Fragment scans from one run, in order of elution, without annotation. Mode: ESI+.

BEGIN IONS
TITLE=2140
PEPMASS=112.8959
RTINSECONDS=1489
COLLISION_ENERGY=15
102.058 100
END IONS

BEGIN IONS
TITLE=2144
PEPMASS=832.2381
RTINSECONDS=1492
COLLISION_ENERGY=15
147.066 24
207.032 20
221.084 58
222.085 11
223.080 7
266.999 36
267.004 10
267.997 7
281.051 71
282.046 9
282.055 12
283.048 11
326.961 8
326.968 12
341.017 35
355.069 100
356.071 32
357.066 16
400.981 9
400.990 6
415.036 14
832.239 9
END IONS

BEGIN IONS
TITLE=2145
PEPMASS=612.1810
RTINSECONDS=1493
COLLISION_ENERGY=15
147.069 32
221.084 77
222.083 32
223.080 32
223.087 22
255.231 21
266.025 21
266.997 100
267.999 62
268.996 44
269.000 22
281.046 45
281.054 51
282.051 47
283.048 69
327.960 21
355.067 78
356.069 84
357.063 62
357.071 47
402.985 34
612.180 37
END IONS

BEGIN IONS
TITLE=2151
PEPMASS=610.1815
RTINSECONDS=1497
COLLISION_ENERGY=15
147.064 22
149.043 4
207.032 7
221.084 32
255.237 5
265.018 5
266.998 65
267.994 6
268.002 11
269.005 6
281.051 52
282.047 8
282.054 16
283.049 6
326.964 12
326.971 4
328.967 5
355.069 100
356.069 36
357.067 17
400.982 14
610.181 5
END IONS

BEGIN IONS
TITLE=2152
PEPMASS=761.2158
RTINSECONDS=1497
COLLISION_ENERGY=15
147.065 28
148.065 14
149.046 15
207.032 34
221.085 23
222.083 12
222.089 16
223.090 12
281.051 100
282.051 47
283.049 66
284.049 13
326.963 20
341.018 48
342.021 40
343.015 50
344.017 11
415.040 14
417.033 17
418.031 11
431.088 24
761.217 31
END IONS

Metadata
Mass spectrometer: Waters SYNAPT G2-S
